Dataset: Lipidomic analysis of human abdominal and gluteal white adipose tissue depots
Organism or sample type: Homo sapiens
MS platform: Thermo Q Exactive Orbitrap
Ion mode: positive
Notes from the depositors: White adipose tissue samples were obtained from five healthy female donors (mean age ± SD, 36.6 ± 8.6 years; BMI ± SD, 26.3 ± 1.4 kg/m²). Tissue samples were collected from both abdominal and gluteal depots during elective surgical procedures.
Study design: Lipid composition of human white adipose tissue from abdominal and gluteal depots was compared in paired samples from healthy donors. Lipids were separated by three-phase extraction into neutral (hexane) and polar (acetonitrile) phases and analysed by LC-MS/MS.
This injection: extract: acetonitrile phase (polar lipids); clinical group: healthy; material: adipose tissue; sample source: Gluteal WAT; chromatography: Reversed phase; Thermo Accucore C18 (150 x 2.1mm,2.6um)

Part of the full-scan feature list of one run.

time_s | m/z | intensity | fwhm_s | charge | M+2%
1102 | 804.7102 | 7.3e4 | 27 | - | -
1102 | 880.7618 | 4.4e4 | 19 | - | -
1102 | 699.7976 | 4.4e4 | 40 | - | -
1105 | 314.2779 | 4.3e4 | 24 | - | -
1107 | 358.1512 | 7.1e4 | 848 | - | -
1107 | 575.1265 | 5.3e4 | 101 | - | -
1107 | 432.3330 | 4.7e4 | 35 | - | -
1107 | 319.2252 | 4.5e4 | 24 | - | -
1107 | 409.2727 | 4.5e4 | 29 | - | -
1107 | 635.8808 | 4.4e4 | 16 | - | -
1110 | 688.5228 | 4.8e4 | 80 | - | -
1110 | 291.1948 | 4.7e4 | 171 | - | -
1110 | 356.9104 | 4.3e4 | 21 | - | -
1110 | 752.7918 | 4.3e4 | 35 | - | -
1110 | 298.2462 | 4.2e4 | 21 | - | -
1113 | 813.6403 | 1.2e5 | 32 | 1 | -
1113 | 429.8444 | 6.0e4 | 99 | - | -
1113 | 270.3162 | 5.5e4 | 158 | - | -
1113 | 761.2220 | 4.7e4 | 45 | - | -
1113 | 391.3421 | 4.3e4 | 16 | - | -
1113 | 363.2942 | 4.0e4 | 67 | - | -
1115 | 865.6700 | 1.3e5 | 29 | 1 | -
1115 | 255.9786 | 5.4e4 | 80 | - | -
1115 | 516.3916 | 5.1e4 | 29 | - | -
1115 | 282.2797 | 4.4e4 | 24 | - | -
1115 | 476.3088 | 3.8e4 | 16 | - | -
1118 | 771.6488 | 5.3e5 | 24 | 1 | 17
1118 | 787.6241 | 8.5e4 | 16 | - | -
1118 | 402.3587 | 4.7e4 | 35 | - | -
1118 | 619.3536 | 4.7e4 | 107 | - | -
1118 | 679.3679 | 3.9e4 | 21 | - | -
1121 | 839.6537 | 1.9e5 | 21 | 1 | -
1121 | 927.7291 | 6.8e4 | 24 | - | -
1121 | 922.7710 | 6.6e4 | 29 | - | -
1121 | 935.7684 | 5.8e4 | 11 | - | -
1123 | 875.7119 | 4.2e5 | 35 | 1 | 24
1123 | 795.7251 | 5.4e4 | 27 | - | -
1123 | 825.7739 | 5.2e4 | 21 | - | -
1123 | 299.2224 | 5.2e4 | 102 | - | -
1123 | 659.5156 | 5.1e4 | 101 | - | -
